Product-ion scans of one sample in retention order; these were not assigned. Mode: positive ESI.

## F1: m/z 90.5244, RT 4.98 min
87.004 : 100
77.998 : 26
79.018 : 16
88.023 : 12
87.049 : 6

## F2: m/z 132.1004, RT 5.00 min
132.101 : 100
86.096 : 74
87.098 : 14
98.954 : 8
86.072 : 8
90.975 : 7
128.064 : 7
111.022 : 7
92.903 : 3

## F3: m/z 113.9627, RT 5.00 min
113.963 : 100
100.010 : 12
97.985 : 11
112.017 : 10
108.012 : 9
108.951 : 4

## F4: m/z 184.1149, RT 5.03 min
184.115 : 100
161.095 : 70
143.090 : 47
141.959 : 41
159.966 : 37
97.967 : 22
143.995 : 11
158.013 : 11
161.998 : 11
115.036 : 10
118.043 : 10
172.059 : 9
116.054 : 9
172.967 : 9
179.101 : 9
127.095 : 9
163.115 : 8
166.945 : 8
163.046 : 7
156.137 : 6
163.003 : 6
76.030 : 4

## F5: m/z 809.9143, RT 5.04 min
809.918 : 100
120.079 : 15
723.370 : 14
772.396 : 12
219.112 : 10
658.320 : 10
129.101 : 10
191.118 : 9
772.903 : 9
175.110 : 8
391.164 : 7
806.618 : 7
308.170 : 7
657.831 : 7
211.144 : 7
265.116 : 6
700.368 : 6
773.368 : 6
473.289 : 6
493.923 : 5
807.167 : 5
245.134 : 5

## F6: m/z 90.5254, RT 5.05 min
87.003 : 100
87.506 : 20
88.022 : 7
79.019 : 7

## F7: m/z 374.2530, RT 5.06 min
374.254 : 100
297.172 : 10
349.992 : 4
85.027 : 4
144.102 : 4
120.078 : 3
335.978 : 3
130.054 : 3
123.114 : 3
175.109 : 3
279.151 : 3
142.032 : 3
323.032 : 3
85.097 : 3
256.938 : 3
354.162 : 3
126.064 : 3
231.134 : 3
311.689 : 3
352.206 : 3
105.069 : 3
122.028 : 3

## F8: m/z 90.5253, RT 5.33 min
87.004 : 100
77.997 : 21
87.505 : 12
83.497 : 11

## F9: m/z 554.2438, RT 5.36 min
554.246 : 100
536.236 : 24
518.218 : 16
519.231 : 8
500.216 : 7
506.221 : 4
537.238 : 4
552.280 : 3
159.098 : 3
460.518 : 3
541.915 : 3
488.797 : 3
256.101 : 3
538.262 : 3
252.133 : 3
275.045 : 3
381.251 : 3
421.689 : 3
124.006 : 3
148.005 : 3
321.163 : 3
355.165 : 3

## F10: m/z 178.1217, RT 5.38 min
178.123 : 100
166.070 : 19
149.011 : 12
160.002 : 12
119.050 : 12
148.995 : 11
98.971 : 10
137.063 : 9
157.093 : 9
154.029 : 8
100.990 : 8
158.994 : 8
140.997 : 6

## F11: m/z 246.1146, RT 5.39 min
246.115 : 100
142.124 : 22
200.112 : 18
173.026 : 14
228.109 : 11
154.121 : 11
193.991 : 10
177.027 : 10
87.053 : 9
151.021 : 9
158.030 : 9
120.958 : 8
116.985 : 7
122.889 : 7
204.004 : 7
219.034 : 7
158.977 : 6
243.132 : 6
219.073 : 6
143.126 : 6
185.999 : 6
167.024 : 5

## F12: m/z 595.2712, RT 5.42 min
554.245 : 100
555.248 : 25
536.237 : 19
556.239 : 12
593.329 : 12
572.257 : 10
518.230 : 9
537.242 : 6
102.055 : 5
557.240 : 5
538.287 : 4
592.318 : 4
84.045 : 4
184.070 : 4
546.756 : 3
573.268 : 3
136.073 : 3
519.222 : 3
177.099 : 3
86.096 : 3
344.178 : 3
382.113 : 3

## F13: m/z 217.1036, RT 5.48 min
217.103 : 100
133.961 : 16
189.024 : 13
204.066 : 11
174.989 : 10
128.995 : 9
146.995 : 9
183.037 : 9
115.052 : 8
191.991 : 8
212.990 : 8
177.002 : 7
156.064 : 7
180.925 : 7
194.975 : 7
76.036 : 6
199.073 : 6
131.083 : 5
139.995 : 5
143.952 : 5

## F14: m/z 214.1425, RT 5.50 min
214.142 : 100
168.139 : 48
125.981 : 16
142.951 : 14
148.059 : 12
176.059 : 11
193.087 : 11
132.953 : 11
172.971 : 10
154.020 : 10
169.141 : 10
191.975 : 10
172.956 : 9
155.969 : 9
101.078 : 8
173.957 : 7
208.983 : 7
134.961 : 7
173.132 : 7
118.990 : 6
140.967 : 6
110.064 : 6

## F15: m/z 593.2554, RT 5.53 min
552.229 : 100
570.237 : 29
553.229 : 27
534.221 : 19
571.236 : 10
554.228 : 10
516.208 : 8
535.221 : 6
536.246 : 5
488.215 : 5
184.075 : 5
437.713 : 4
525.250 : 4
478.261 : 4
247.009 : 3
572.222 : 3
518.253 : 3
553.184 : 3
124.998 : 3
524.239 : 3
556.226 : 3
119.047 : 3

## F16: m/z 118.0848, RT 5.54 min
118.086 : 100
116.056 : 9
115.045 : 7

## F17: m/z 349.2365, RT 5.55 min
349.239 : 100
283.109 : 34
313.216 : 31
331.230 : 30
241.096 : 27
297.142 : 20
331.664 : 19
86.035 : 18
122.066 : 18
89.058 : 17
131.086 : 17
106.075 : 16
347.115 : 16
230.049 : 15
162.051 : 15
136.055 : 14
225.163 : 14
281.091 : 14
183.034 : 13
257.074 : 13
221.131 : 13
278.973 : 13

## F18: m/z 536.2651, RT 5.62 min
536.268 : 100
518.259 : 75
148.008 : 33
411.247 : 28
520.254 : 12
519.265 : 11
337.115 : 10
128.016 : 10
315.134 : 9
393.238 : 9
514.150 : 9
533.174 : 9
493.277 : 8
534.262 : 8
155.086 : 8
194.139 : 8
522.898 : 7
173.128 : 7
184.019 : 7
510.749 : 7
110.074 : 6
214.120 : 6

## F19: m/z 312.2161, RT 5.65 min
312.218 : 100
90.062 : 28
219.114 : 16
297.198 : 15
259.092 : 13
198.097 : 12
261.194 : 12
310.034 : 12
91.049 : 12
156.885 : 12
239.117 : 12
86.034 : 11
291.160 : 11
123.085 : 10
263.114 : 10
102.953 : 10
146.046 : 9
270.116 : 9
199.113 : 9
202.018 : 9
240.990 : 8
255.117 : 8

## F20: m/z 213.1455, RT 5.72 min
213.144 : 100
196.128 : 17
97.099 : 15
145.106 : 13
132.961 : 10
193.965 : 9
143.998 : 8
172.953 : 8
189.976 : 7
152.939 : 5
153.036 : 4

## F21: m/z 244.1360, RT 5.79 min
244.135 : 100
159.007 : 15
88.043 : 13
203.101 : 12
97.009 : 11
228.111 : 11
107.084 : 10
122.102 : 10
142.946 : 9
186.972 : 9
87.026 : 9
188.985 : 8
84.027 : 8
175.975 : 8
145.060 : 7
224.080 : 7
102.969 : 7
160.983 : 7
142.126 : 7
198.135 : 7
81.069 : 6
161.027 : 6

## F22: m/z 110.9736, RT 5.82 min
77.999 : 100
87.004 : 94
110.971 : 41
99.013 : 33
82.996 : 25
97.999 : 24
91.010 : 24
109.015 : 24
89.012 : 18
100.009 : 18
96.009 : 17

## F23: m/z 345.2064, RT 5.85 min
345.207 : 100
299.201 : 16
163.077 : 15
157.091 : 14
343.182 : 13
255.183 : 11
114.103 : 11
145.109 : 11
215.062 : 11
97.101 : 10
173.096 : 10
206.051 : 10
309.202 : 10
282.116 : 9
291.166 : 9
143.024 : 8
301.159 : 8
168.854 : 8
169.892 : 8
239.147 : 8
173.114 : 7
149.127 : 7

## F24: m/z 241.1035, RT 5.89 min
241.102 : 100
177.026 : 14
139.999 : 12
204.088 : 11
177.004 : 10
218.032 : 9
223.129 : 9
158.993 : 8
142.016 : 8
203.078 : 7
161.129 : 7
204.027 : 7
230.095 : 6
222.074 : 4
223.167 : 4

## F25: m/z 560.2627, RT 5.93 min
560.261 : 100
558.245 : 13
554.247 : 10
557.248 : 7
542.254 : 5
506.235 : 3
524.222 : 3
541.300 : 3
253.135 : 3
522.206 : 3
540.224 : 2
540.288 : 2
540.254 : 2
337.245 : 2
482.299 : 2
503.226 : 2
539.251 : 2
522.271 : 2
187.111 : 2
406.198 : 2
415.335 : 2
238.172 : 2

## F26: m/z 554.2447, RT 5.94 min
554.245 : 100
536.237 : 16
500.215 : 10
518.224 : 9
537.236 : 5
538.280 : 4
552.336 : 4
501.218 : 4
539.286 : 3
519.228 : 3
502.213 : 2
148.005 : 2
534.329 : 2
485.245 : 1
163.974 : 1
520.256 : 1
246.007 : 1
395.249 : 1
484.260 : 1
502.255 : 1
184.071 : 1
484.177 : 1

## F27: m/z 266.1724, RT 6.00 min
266.173 : 100
114.020 : 15
195.053 : 13
248.101 : 11
192.159 : 10
117.071 : 9
128.981 : 9
227.122 : 9
187.111 : 8
243.166 : 8
177.955 : 7
254.113 : 7
204.024 : 5

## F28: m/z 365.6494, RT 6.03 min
305.136 : 100
275.126 : 80
264.125 : 39
215.104 : 26
288.130 : 20
287.135 : 19
265.140 : 19
245.114 : 18
234.089 : 18
235.125 : 16
276.137 : 16
217.124 : 12
223.121 : 12
209.106 : 12
291.104 : 12
307.118 : 12
206.000 : 11
255.119 : 11
95.083 : 11
143.083 : 11
306.137 : 11
168.081 : 10

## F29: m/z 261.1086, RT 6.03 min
261.113 : 100
214.218 : 16
98.974 : 13
118.916 : 10
237.025 : 9
141.004 : 9
223.964 : 7
158.973 : 7
167.941 : 6
231.028 : 5
195.017 : 4

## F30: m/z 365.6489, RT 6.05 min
305.140 : 100
275.125 : 24
264.119 : 21
245.121 : 14
266.122 : 12
246.118 : 11
209.000 : 8
337.073 : 7
322.095 : 6
355.138 : 6
220.100 : 6
244.995 : 6
320.992 : 6
190.976 : 6
265.951 : 6
364.102 : 6
357.274 : 5
324.227 : 5
325.881 : 5
356.082 : 5
107.082 : 5
147.075 : 5

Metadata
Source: Mus musculus
Instrument: maXis
Sample: health: autism spectrum disorder model
Dataset: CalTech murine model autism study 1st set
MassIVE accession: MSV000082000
